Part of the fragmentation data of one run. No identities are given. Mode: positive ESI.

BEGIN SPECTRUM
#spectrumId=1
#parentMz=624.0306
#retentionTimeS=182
622.029 (100%)
540.006 (11%)
477.989 (5%)
558.015 (4%)
393.972 (3%)
475.995 (2%)
624.032 (2%)
455.987 (2%)
END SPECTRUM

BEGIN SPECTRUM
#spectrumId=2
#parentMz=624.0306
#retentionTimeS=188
622.029 (100%)
540.007 (11%)
558.015 (5%)
477.989 (5%)
475.990 (3%)
455.987 (3%)
624.032 (3%)
331.955 (2%)
393.970 (2%)
END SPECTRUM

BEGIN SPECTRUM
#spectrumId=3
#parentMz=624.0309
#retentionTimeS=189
622.029 (100%)
540.006 (15%)
477.990 (5%)
558.016 (5%)
455.989 (3%)
475.992 (3%)
393.972 (3%)
413.977 (3%)
541.006 (2%)
END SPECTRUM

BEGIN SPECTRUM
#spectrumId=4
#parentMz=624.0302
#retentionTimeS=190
622.029 (100%)
540.005 (12%)
558.018 (4%)
477.989 (4%)
475.993 (3%)
624.031 (2%)
END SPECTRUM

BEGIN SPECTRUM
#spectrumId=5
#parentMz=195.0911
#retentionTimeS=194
195.093 (100%)
164.103 (14%)
179.173 (12%)
168.075 (11%)
92.050 (10%)
137.064 (10%)
116.985 (8%)
END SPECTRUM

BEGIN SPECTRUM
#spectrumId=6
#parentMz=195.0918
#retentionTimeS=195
195.093 (100%)
177.172 (14%)
136.088 (12%)
109.035 (12%)
142.959 (11%)
155.976 (10%)
161.096 (10%)
130.964 (9%)
92.048 (8%)
169.072 (8%)
END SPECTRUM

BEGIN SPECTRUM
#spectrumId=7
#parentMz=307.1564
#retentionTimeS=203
307.154 (100%)
236.110 (24%)
249.110 (22%)
289.142 (19%)
241.174 (14%)
235.097 (14%)
263.129 (11%)
272.120 (11%)
211.097 (10%)
290.138 (10%)
END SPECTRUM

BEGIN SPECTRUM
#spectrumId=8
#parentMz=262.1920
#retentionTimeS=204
243.152 (100%)
215.156 (61%)
133.077 (42%)
132.068 (29%)
244.152 (22%)
145.077 (15%)
131.060 (12%)
216.159 (11%)
173.107 (8%)
119.057 (7%)
END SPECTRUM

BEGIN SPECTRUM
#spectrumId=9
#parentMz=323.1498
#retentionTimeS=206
236.107 (100%)
323.149 (68%)
235.099 (30%)
221.082 (18%)
237.113 (14%)
308.123 (11%)
234.093 (10%)
303.162 (10%)
294.116 (8%)
247.116 (8%)
END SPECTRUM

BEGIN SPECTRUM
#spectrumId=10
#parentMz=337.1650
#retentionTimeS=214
337.167 (100%)
236.106 (90%)
235.097 (29%)
335.133 (24%)
276.127 (21%)
237.108 (19%)
258.088 (14%)
222.078 (13%)
322.143 (11%)
247.104 (11%)
END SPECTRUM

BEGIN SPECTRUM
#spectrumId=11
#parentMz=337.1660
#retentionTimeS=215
236.106 (100%)
337.168 (89%)
250.118 (40%)
235.102 (35%)
237.111 (19%)
247.095 (17%)
281.229 (16%)
277.127 (16%)
250.089 (12%)
308.119 (12%)
END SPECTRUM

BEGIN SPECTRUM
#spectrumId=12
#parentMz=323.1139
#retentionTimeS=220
251.093 (100%)
250.085 (87%)
263.094 (22%)
252.097 (21%)
305.109 (16%)
182.076 (15%)
182.072 (15%)
323.113 (14%)
277.113 (13%)
235.102 (12%)
END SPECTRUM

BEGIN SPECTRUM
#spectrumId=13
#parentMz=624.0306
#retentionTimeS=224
622.029 (100%)
540.005 (11%)
477.990 (6%)
558.017 (4%)
455.986 (3%)
475.992 (3%)
393.972 (3%)
331.954 (2%)
624.029 (2%)
413.976 (2%)
END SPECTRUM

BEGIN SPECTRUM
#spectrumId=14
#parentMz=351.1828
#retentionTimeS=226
351.183 (100%)
236.107 (83%)
235.102 (33%)
336.164 (28%)
237.110 (22%)
247.092 (21%)
303.158 (21%)
221.082 (18%)
349.159 (15%)
329.109 (11%)
END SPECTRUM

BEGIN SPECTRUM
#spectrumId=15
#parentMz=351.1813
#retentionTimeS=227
236.107 (100%)
351.182 (99%)
235.101 (26%)
237.112 (21%)
221.081 (20%)
336.159 (15%)
228.255 (13%)
303.155 (10%)
304.171 (9%)
291.177 (9%)
END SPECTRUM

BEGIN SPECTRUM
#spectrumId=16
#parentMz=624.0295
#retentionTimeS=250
622.029 (100%)
540.005 (11%)
558.016 (4%)
477.990 (4%)
393.972 (3%)
624.032 (3%)
475.993 (2%)
413.977 (2%)
455.989 (2%)
END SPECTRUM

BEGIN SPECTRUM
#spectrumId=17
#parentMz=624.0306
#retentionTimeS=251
622.029 (100%)
540.006 (10%)
477.989 (6%)
558.014 (5%)
624.034 (3%)
541.009 (3%)
475.996 (3%)
393.969 (2%)
455.986 (2%)
END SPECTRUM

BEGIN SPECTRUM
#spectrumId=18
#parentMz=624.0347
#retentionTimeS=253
622.029 (100%)
540.005 (12%)
477.991 (5%)
558.017 (5%)
393.973 (3%)
455.989 (3%)
624.034 (2%)
331.956 (2%)
475.993 (2%)
END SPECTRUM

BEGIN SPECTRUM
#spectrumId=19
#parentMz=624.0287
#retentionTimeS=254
622.029 (100%)
540.006 (11%)
477.990 (5%)
558.018 (4%)
475.992 (3%)
455.989 (3%)
393.970 (3%)
413.975 (3%)
415.975 (2%)
541.008 (2%)
END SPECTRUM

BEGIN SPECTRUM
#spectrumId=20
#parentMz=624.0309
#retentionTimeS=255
622.029 (100%)
540.003 (15%)
477.989 (6%)
558.015 (5%)
624.028 (4%)
475.996 (4%)
393.972 (3%)
455.987 (3%)
541.005 (3%)
413.977 (2%)
END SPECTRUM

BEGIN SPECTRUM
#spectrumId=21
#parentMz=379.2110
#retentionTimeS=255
379.215 (100%)
236.107 (65%)
235.091 (20%)
345.147 (13%)
251.135 (13%)
131.096 (13%)
274.988 (12%)
302.911 (11%)
289.191 (11%)
362.195 (11%)
END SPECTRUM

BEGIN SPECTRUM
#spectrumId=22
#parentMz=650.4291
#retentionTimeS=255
622.028 (100%)
540.005 (15%)
623.031 (14%)
558.018 (8%)
475.999 (6%)
477.993 (5%)
455.998 (4%)
289.104 (3%)
372.105 (3%)
524.730 (3%)
END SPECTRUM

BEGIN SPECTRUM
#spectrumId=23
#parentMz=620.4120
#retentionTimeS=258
540.006 (100%)
477.989 (42%)
475.993 (39%)
558.016 (37%)
393.971 (25%)
455.987 (24%)
413.978 (23%)
415.974 (23%)
351.961 (15%)
331.955 (14%)
END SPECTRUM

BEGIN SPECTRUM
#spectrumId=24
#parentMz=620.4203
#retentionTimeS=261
540.006 (100%)
475.991 (30%)
477.989 (30%)
558.018 (24%)
413.976 (23%)
393.971 (18%)
455.992 (16%)
331.950 (15%)
415.969 (13%)
289.943 (13%)
END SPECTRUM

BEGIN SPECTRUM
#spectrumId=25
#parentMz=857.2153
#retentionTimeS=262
219.176 (100%)
622.030 (20%)
220.179 (18%)
203.144 (6%)
623.031 (5%)
540.012 (3%)
221.185 (2%)
605.356 (2%)
460.424 (2%)
END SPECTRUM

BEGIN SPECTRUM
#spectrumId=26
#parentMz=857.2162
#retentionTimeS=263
219.175 (100%)
622.024 (28%)
220.181 (23%)
623.048 (6%)
631.069 (6%)
117.030 (5%)
210.020 (5%)
568.834 (5%)
147.079 (5%)
646.797 (5%)
END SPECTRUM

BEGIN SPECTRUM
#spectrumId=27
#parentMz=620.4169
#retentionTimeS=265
540.005 (100%)
477.990 (37%)
558.015 (29%)
455.988 (23%)
475.992 (22%)
413.978 (18%)
393.972 (15%)
331.954 (13%)
541.009 (10%)
415.969 (9%)
END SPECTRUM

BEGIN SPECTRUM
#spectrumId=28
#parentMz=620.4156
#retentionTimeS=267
540.006 (100%)
477.992 (52%)
455.985 (31%)
558.018 (30%)
475.996 (26%)
413.976 (18%)
393.971 (17%)
351.964 (15%)
331.959 (14%)
541.007 (14%)
END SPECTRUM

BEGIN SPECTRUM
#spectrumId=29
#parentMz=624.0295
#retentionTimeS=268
622.030 (100%)
540.006 (10%)
477.989 (4%)
393.970 (4%)
558.015 (3%)
455.986 (2%)
624.035 (2%)
END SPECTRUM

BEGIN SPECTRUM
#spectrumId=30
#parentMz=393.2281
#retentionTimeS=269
393.225 (100%)
236.109 (36%)
235.101 (19%)
221.078 (18%)
237.111 (18%)
291.207 (12%)
104.992 (12%)
51.953 (12%)
184.896 (12%)
77.998 (11%)
END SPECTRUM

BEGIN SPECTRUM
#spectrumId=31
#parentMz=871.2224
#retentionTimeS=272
233.192 (100%)
234.200 (25%)
622.013 (17%)
623.033 (15%)
143.096 (14%)
109.065 (14%)
157.118 (12%)
331.151 (12%)
854.727 (12%)
97.027 (12%)
END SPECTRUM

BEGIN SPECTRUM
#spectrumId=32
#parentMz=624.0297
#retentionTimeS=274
622.028 (100%)
540.007 (13%)
477.987 (8%)
558.016 (4%)
475.995 (4%)
393.969 (3%)
541.014 (3%)
624.032 (3%)
455.985 (3%)
413.980 (3%)
END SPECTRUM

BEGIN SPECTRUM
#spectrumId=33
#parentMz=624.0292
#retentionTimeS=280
622.030 (100%)
540.005 (11%)
558.017 (4%)
477.988 (3%)
393.972 (3%)
475.997 (3%)
455.989 (3%)
624.032 (3%)
541.005 (2%)
END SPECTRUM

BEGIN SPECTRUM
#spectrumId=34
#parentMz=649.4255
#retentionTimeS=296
622.026 (100%)
540.000 (22%)
623.030 (17%)
540.029 (7%)
547.167 (6%)
181.090 (6%)
313.907 (6%)
364.162 (5%)
411.169 (5%)
101.921 (5%)
END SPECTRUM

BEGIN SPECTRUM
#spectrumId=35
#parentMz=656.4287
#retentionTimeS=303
622.034 (100%)
623.028 (31%)
147.104 (25%)
477.991 (24%)
344.985 (22%)
541.011 (16%)
162.107 (15%)
538.046 (15%)
351.963 (14%)
102.064 (14%)
END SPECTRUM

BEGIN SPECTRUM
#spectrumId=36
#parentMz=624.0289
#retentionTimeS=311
622.029 (100%)
540.006 (13%)
477.989 (6%)
558.013 (4%)
455.988 (4%)
393.970 (3%)
541.004 (3%)
475.991 (3%)
624.034 (3%)
331.959 (2%)
END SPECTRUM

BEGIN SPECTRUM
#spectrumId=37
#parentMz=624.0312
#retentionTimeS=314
622.028 (100%)
540.004 (12%)
477.992 (5%)
558.017 (5%)
393.968 (4%)
475.991 (4%)
455.986 (3%)
413.982 (3%)
624.028 (2%)
541.010 (2%)
END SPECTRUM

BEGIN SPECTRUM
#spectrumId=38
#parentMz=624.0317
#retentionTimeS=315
622.029 (100%)
540.006 (11%)
477.990 (4%)
475.995 (4%)
558.014 (3%)
624.037 (3%)
393.971 (3%)
END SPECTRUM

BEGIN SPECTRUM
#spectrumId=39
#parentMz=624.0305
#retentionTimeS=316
622.029 (100%)
540.005 (13%)
477.991 (5%)
558.015 (4%)
475.993 (4%)
393.971 (3%)
415.970 (3%)
413.979 (3%)
455.986 (3%)
END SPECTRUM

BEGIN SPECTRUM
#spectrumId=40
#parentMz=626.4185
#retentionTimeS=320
623.030 (100%)
624.037 (41%)
541.004 (15%)
413.977 (14%)
177.109 (11%)
351.954 (11%)
542.004 (11%)
393.961 (10%)
478.994 (10%)
352.960 (10%)
END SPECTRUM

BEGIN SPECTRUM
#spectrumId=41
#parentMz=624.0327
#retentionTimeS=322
622.028 (100%)
540.006 (11%)
477.988 (5%)
558.014 (3%)
413.977 (3%)
475.992 (3%)
624.036 (3%)
455.984 (2%)
393.973 (2%)
541.005 (2%)
END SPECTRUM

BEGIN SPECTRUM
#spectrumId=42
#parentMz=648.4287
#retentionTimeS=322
622.024 (100%)
103.075 (16%)
209.136 (16%)
229.001 (16%)
623.931 (15%)
177.119 (15%)
151.080 (14%)
318.202 (13%)
187.000 (13%)
235.153 (13%)
END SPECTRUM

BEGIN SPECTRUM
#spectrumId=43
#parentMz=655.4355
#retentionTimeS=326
622.027 (100%)
623.032 (28%)
624.033 (16%)
540.001 (15%)
453.804 (13%)
569.939 (10%)
330.973 (9%)
164.930 (9%)
342.912 (9%)
408.882 (9%)
END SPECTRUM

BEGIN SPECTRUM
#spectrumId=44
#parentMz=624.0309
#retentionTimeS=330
622.029 (100%)
540.004 (12%)
477.987 (7%)
558.017 (5%)
475.992 (4%)
455.986 (3%)
393.972 (3%)
624.031 (3%)
331.955 (3%)
541.008 (2%)
END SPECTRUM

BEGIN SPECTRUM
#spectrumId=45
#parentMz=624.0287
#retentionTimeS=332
622.028 (100%)
540.007 (13%)
393.971 (6%)
558.016 (5%)
477.988 (5%)
475.992 (5%)
455.985 (5%)
413.979 (4%)
541.008 (3%)
415.970 (2%)
END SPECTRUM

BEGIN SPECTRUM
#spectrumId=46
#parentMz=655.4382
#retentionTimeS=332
622.028 (100%)
147.100 (37%)
623.031 (26%)
304.970 (16%)
539.997 (14%)
222.159 (14%)
214.997 (13%)
103.089 (11%)
415.005 (11%)
208.964 (11%)
END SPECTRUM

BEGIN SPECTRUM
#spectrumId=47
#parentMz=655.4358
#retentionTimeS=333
622.026 (100%)
623.025 (19%)
147.100 (18%)
540.007 (15%)
478.983 (14%)
206.128 (13%)
133.090 (13%)
511.730 (13%)
519.859 (13%)
475.988 (12%)
END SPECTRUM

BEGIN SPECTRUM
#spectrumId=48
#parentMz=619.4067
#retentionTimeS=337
540.004 (100%)
477.991 (48%)
455.985 (32%)
413.981 (29%)
558.019 (28%)
331.955 (22%)
351.958 (21%)
393.971 (21%)
415.972 (19%)
475.994 (15%)
END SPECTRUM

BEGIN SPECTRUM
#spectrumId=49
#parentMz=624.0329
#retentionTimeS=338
622.029 (100%)
540.005 (13%)
477.990 (6%)
393.970 (5%)
558.016 (4%)
415.973 (3%)
455.982 (3%)
624.041 (3%)
541.010 (2%)
559.009 (2%)
END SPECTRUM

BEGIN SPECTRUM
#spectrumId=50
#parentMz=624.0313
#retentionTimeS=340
622.030 (100%)
540.006 (11%)
477.987 (5%)
475.988 (5%)
558.015 (4%)
393.971 (3%)
455.985 (3%)
541.002 (3%)
415.977 (3%)
413.975 (2%)
END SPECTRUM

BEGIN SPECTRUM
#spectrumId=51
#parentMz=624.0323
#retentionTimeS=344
622.030 (100%)
540.007 (15%)
477.986 (7%)
558.017 (6%)
393.973 (4%)
413.980 (4%)
475.992 (3%)
624.029 (3%)
541.011 (3%)
351.960 (3%)
END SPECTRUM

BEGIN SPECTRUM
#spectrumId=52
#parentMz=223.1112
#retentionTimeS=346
149.024 (100%)
150.025 (17%)
198.996 (16%)
121.033 (10%)
208.093 (10%)
194.151 (9%)
136.125 (9%)
98.976 (8%)
118.868 (8%)
192.069 (7%)
END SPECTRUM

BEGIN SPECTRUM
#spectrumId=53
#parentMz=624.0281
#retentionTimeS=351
622.029 (100%)
540.006 (13%)
558.018 (5%)
477.989 (4%)
624.035 (3%)
393.972 (3%)
415.973 (3%)
455.985 (3%)
413.978 (2%)
475.997 (2%)
END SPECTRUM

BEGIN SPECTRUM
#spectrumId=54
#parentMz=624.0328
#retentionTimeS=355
622.029 (100%)
540.006 (14%)
477.990 (5%)
455.988 (4%)
393.969 (3%)
413.974 (3%)
558.017 (3%)
624.035 (3%)
475.996 (3%)
415.976 (3%)
END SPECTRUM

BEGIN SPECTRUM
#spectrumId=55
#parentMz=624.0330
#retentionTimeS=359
622.030 (100%)
540.006 (14%)
477.989 (5%)
558.017 (4%)
415.975 (3%)
393.971 (3%)
413.977 (3%)
455.989 (3%)
475.991 (2%)
624.030 (2%)
END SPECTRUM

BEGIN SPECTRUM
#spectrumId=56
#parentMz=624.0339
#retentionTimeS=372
622.029 (100%)
540.006 (10%)
477.987 (5%)
558.017 (3%)
393.969 (3%)
624.035 (2%)
END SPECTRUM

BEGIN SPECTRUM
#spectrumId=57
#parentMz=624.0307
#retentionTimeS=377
622.029 (100%)
540.003 (10%)
477.992 (6%)
558.013 (4%)
393.971 (4%)
475.995 (3%)
455.988 (2%)
331.956 (2%)
415.974 (2%)
541.007 (2%)
END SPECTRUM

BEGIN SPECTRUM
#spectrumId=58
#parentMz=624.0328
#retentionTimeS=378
622.029 (100%)
540.004 (18%)
477.988 (7%)
558.018 (5%)
475.990 (4%)
393.971 (4%)
413.978 (3%)
455.984 (3%)
415.979 (2%)
624.040 (2%)
END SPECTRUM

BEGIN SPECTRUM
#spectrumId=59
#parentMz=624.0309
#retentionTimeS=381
622.029 (100%)
540.005 (13%)
558.015 (6%)
477.991 (4%)
393.973 (4%)
624.035 (3%)
331.955 (2%)
541.004 (2%)
413.978 (2%)
455.987 (2%)
END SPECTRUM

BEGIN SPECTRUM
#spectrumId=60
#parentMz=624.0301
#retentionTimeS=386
622.030 (100%)
540.008 (11%)
477.992 (6%)
393.972 (4%)
558.015 (4%)
475.994 (4%)
624.036 (3%)
413.975 (2%)
455.989 (2%)
END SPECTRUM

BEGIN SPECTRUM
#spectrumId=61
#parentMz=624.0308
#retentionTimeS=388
622.030 (100%)
540.004 (13%)
477.989 (8%)
558.019 (7%)
455.983 (4%)
475.997 (4%)
393.974 (3%)
624.028 (3%)
413.977 (3%)
415.976 (3%)
END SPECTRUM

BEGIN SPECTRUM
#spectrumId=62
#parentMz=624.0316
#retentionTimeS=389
622.030 (100%)
540.008 (12%)
558.018 (7%)
477.989 (5%)
393.973 (4%)
475.994 (4%)
413.973 (4%)
455.987 (4%)
624.035 (3%)
289.944 (3%)
END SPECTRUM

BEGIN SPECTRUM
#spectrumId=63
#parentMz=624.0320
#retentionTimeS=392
622.028 (100%)
540.008 (11%)
477.991 (6%)
558.019 (4%)
455.986 (4%)
415.975 (4%)
475.992 (4%)
393.973 (3%)
413.975 (3%)
624.028 (2%)
END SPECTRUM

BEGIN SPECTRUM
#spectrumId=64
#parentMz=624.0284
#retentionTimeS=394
622.029 (100%)
540.006 (14%)
558.017 (6%)
477.990 (5%)
455.987 (4%)
475.995 (4%)
393.969 (4%)
624.032 (3%)
415.975 (3%)
541.006 (2%)
END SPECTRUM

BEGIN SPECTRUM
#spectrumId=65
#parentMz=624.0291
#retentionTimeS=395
622.028 (100%)
540.004 (12%)
393.967 (5%)
477.986 (4%)
475.992 (3%)
558.013 (3%)
541.007 (3%)
624.031 (3%)
455.988 (3%)
END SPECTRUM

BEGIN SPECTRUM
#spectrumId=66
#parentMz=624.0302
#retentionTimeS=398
622.029 (100%)
540.006 (12%)
477.986 (8%)
558.013 (5%)
475.994 (4%)
351.957 (3%)
624.035 (3%)
415.975 (3%)
393.970 (3%)
END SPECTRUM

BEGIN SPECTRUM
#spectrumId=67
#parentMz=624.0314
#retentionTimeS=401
622.030 (100%)
540.007 (12%)
477.989 (6%)
558.014 (6%)
476.003 (3%)
455.988 (3%)
393.973 (3%)
413.973 (3%)
457.983 (3%)
415.973 (2%)
END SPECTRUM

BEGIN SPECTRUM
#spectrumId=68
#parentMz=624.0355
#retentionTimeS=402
622.029 (100%)
540.007 (14%)
477.989 (7%)
558.022 (4%)
393.968 (4%)
624.039 (3%)
455.988 (3%)
475.994 (3%)
541.012 (3%)
413.979 (2%)
END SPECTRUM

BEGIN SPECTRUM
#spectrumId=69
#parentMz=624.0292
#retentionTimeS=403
622.029 (100%)
540.002 (12%)
558.015 (5%)
477.992 (4%)
393.974 (3%)
476.000 (3%)
413.982 (3%)
455.988 (2%)
415.966 (2%)
END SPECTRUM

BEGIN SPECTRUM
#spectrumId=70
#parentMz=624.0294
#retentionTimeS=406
622.029 (100%)
540.007 (17%)
477.990 (8%)
558.017 (5%)
393.971 (4%)
475.991 (4%)
413.981 (3%)
455.984 (3%)
292.923 (2%)
331.955 (2%)
END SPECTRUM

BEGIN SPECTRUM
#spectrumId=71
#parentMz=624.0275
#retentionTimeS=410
622.028 (100%)
540.006 (14%)
477.991 (7%)
558.018 (5%)
413.981 (4%)
415.974 (4%)
455.987 (4%)
393.970 (3%)
624.032 (3%)
475.991 (3%)
END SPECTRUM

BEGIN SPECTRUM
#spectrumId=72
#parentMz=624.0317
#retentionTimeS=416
622.028 (100%)
540.006 (18%)
558.015 (8%)
477.991 (6%)
331.953 (4%)
393.973 (4%)
476.000 (4%)
624.031 (3%)
455.990 (3%)
415.972 (3%)
END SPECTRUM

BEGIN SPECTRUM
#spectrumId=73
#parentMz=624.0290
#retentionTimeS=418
622.029 (100%)
540.008 (19%)
558.016 (7%)
477.990 (5%)
475.989 (4%)
415.975 (4%)
393.971 (3%)
331.955 (3%)
413.977 (3%)
457.985 (3%)
END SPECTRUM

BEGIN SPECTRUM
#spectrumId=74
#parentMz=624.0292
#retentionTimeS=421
622.029 (100%)
540.006 (11%)
477.990 (6%)
558.016 (4%)
455.991 (3%)
393.968 (2%)
END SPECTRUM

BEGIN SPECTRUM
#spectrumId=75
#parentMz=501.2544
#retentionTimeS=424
501.259 (100%)
187.000 (19%)
223.068 (18%)
498.422 (9%)
269.004 (9%)
292.968 (8%)
117.959 (8%)
104.050 (8%)
184.883 (8%)
212.964 (8%)
END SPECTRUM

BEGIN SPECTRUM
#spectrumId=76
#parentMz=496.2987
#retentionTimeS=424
201.089 (100%)
159.076 (69%)
367.152 (22%)
141.066 (20%)
202.091 (17%)
149.062 (17%)
104.996 (16%)
219.101 (16%)
308.146 (13%)
155.086 (12%)
END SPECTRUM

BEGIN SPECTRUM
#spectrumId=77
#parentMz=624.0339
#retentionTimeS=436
622.030 (100%)
540.005 (11%)
477.986 (7%)
455.995 (5%)
475.999 (4%)
624.031 (4%)
558.022 (4%)
393.971 (3%)
413.984 (2%)
331.947 (2%)
END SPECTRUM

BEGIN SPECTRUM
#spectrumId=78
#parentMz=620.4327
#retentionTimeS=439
540.008 (100%)
558.017 (43%)
477.990 (40%)
393.973 (38%)
475.994 (33%)
541.007 (29%)
455.988 (27%)
415.971 (24%)
291.940 (19%)
413.979 (19%)
END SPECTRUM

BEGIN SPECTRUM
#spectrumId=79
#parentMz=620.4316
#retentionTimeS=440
540.006 (100%)
558.018 (22%)
477.987 (21%)
331.956 (17%)
393.972 (17%)
475.995 (16%)
413.978 (15%)
415.972 (13%)
455.988 (13%)
269.937 (11%)
END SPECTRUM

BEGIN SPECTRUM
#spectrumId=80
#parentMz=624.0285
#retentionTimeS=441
622.029 (100%)
540.007 (13%)
477.988 (5%)
624.032 (3%)
558.020 (3%)
415.974 (3%)
393.973 (3%)
455.989 (3%)
331.955 (2%)
475.995 (2%)
END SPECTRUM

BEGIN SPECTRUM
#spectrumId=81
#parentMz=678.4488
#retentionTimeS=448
607.389 (100%)
551.327 (50%)
495.265 (47%)
663.447 (41%)
496.265 (23%)
133.088 (22%)
552.327 (22%)
269.005 (19%)
439.210 (19%)
664.459 (18%)
END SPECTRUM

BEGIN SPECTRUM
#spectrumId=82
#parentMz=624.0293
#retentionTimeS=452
622.029 (100%)
540.005 (14%)
477.992 (8%)
558.015 (4%)
393.972 (4%)
290.932 (2%)
475.996 (2%)
415.981 (2%)
541.013 (2%)
331.950 (2%)
END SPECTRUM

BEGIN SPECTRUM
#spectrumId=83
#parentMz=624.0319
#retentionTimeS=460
622.029 (100%)
540.006 (10%)
558.021 (7%)
477.988 (7%)
475.992 (3%)
393.971 (3%)
624.035 (2%)
457.992 (2%)
331.952 (2%)
455.981 (2%)
END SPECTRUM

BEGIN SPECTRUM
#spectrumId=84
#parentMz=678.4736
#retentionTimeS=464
607.389 (100%)
551.327 (95%)
663.457 (70%)
495.269 (59%)
496.271 (41%)
608.391 (37%)
291.235 (33%)
247.206 (28%)
439.209 (22%)
177.114 (20%)
END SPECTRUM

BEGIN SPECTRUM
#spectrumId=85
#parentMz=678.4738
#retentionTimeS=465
495.267 (100%)
663.453 (91%)
607.393 (68%)
551.327 (63%)
664.447 (56%)
247.205 (42%)
496.267 (40%)
439.205 (35%)
608.403 (35%)
335.255 (31%)
END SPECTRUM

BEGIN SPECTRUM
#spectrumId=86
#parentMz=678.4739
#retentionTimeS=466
551.331 (100%)
495.264 (87%)
663.449 (61%)
607.387 (53%)
496.267 (30%)
664.457 (30%)
291.233 (27%)
133.083 (24%)
553.330 (20%)
608.397 (20%)
END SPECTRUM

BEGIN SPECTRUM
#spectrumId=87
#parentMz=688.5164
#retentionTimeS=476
685.432 (100%)
686.434 (80%)
133.086 (56%)
688.518 (34%)
280.951 (26%)
671.482 (26%)
451.376 (24%)
177.114 (22%)
672.500 (21%)
257.250 (20%)
END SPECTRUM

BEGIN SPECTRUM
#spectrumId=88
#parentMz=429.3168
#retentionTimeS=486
429.320 (100%)
104.991 (21%)
262.982 (19%)
187.004 (14%)
184.892 (12%)
186.999 (10%)
191.811 (9%)
284.940 (8%)
263.986 (8%)
293.244 (8%)
END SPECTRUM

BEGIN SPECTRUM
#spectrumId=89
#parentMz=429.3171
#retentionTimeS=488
429.318 (100%)
104.990 (36%)
262.974 (34%)
184.889 (21%)
142.942 (14%)
186.994 (14%)
287.329 (13%)
317.047 (12%)
273.175 (12%)
180.961 (11%)
END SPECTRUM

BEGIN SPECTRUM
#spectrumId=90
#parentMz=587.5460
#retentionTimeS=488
587.552 (100%)
104.992 (26%)
342.889 (25%)
262.984 (23%)
343.122 (20%)
366.843 (15%)
229.007 (14%)
244.164 (13%)
345.285 (12%)
357.154 (12%)
END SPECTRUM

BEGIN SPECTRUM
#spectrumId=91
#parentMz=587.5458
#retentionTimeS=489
587.553 (100%)
262.980 (35%)
344.987 (20%)
569.323 (15%)
128.972 (12%)
343.144 (12%)
483.854 (12%)
528.139 (12%)
186.158 (11%)
278.890 (11%)
END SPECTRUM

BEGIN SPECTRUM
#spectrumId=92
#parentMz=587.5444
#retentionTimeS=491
587.544 (100%)
262.981 (26%)
503.286 (13%)
456.044 (12%)
311.253 (12%)
344.992 (11%)
289.145 (11%)
342.990 (11%)
263.111 (10%)
394.840 (10%)
END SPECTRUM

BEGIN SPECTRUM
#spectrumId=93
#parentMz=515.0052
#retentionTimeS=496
186.998 (100%)
104.992 (40%)
269.001 (26%)
270.002 (23%)
256.279 (16%)
266.969 (15%)
187.991 (15%)
246.075 (14%)
302.845 (14%)
512.477 (13%)
END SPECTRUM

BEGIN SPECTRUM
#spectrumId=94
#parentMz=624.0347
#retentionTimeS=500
622.030 (100%)
540.005 (15%)
477.991 (6%)
558.016 (5%)
393.973 (4%)
475.999 (4%)
455.992 (3%)
624.031 (3%)
559.014 (3%)
413.974 (3%)
END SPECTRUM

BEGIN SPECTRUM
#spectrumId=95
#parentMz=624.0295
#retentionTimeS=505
622.030 (100%)
540.003 (16%)
558.012 (6%)
477.984 (6%)
331.956 (5%)
455.993 (3%)
291.942 (3%)
393.969 (3%)
228.986 (3%)
413.978 (3%)
END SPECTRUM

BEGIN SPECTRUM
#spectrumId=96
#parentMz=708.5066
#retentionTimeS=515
495.265 (100%)
607.388 (71%)
551.327 (62%)
663.449 (61%)
496.265 (31%)
608.395 (31%)
664.453 (30%)
552.334 (23%)
228.984 (19%)
439.201 (16%)
END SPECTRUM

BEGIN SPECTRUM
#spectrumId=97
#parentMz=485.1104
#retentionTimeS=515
485.113 (100%)
283.054 (27%)
186.997 (23%)
225.065 (18%)
224.063 (16%)
284.042 (15%)
226.048 (14%)
172.980 (12%)
268.997 (12%)
227.034 (12%)
END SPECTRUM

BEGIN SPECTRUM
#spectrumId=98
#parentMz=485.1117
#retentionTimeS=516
485.111 (100%)
283.050 (34%)
301.055 (16%)
223.066 (11%)
284.023 (11%)
208.038 (11%)
209.032 (10%)
225.039 (10%)
227.047 (9%)
302.054 (9%)
END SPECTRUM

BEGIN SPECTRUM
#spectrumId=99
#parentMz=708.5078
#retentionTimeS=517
607.389 (100%)
495.267 (71%)
663.454 (70%)
551.328 (64%)
552.335 (62%)
608.395 (53%)
664.459 (51%)
439.200 (32%)
496.267 (18%)
186.991 (16%)
END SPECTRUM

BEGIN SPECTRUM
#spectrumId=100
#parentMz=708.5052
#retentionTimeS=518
607.390 (100%)
551.328 (90%)
663.457 (83%)
495.267 (73%)
608.391 (50%)
552.333 (46%)
496.276 (40%)
664.458 (34%)
553.335 (21%)
228.990 (21%)
END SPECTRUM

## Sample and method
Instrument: impact
Extract: carbon solid-phase filter
Method: injection 20 uL
Material: sea surface water
Data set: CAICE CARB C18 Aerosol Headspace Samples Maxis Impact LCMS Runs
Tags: CAICE
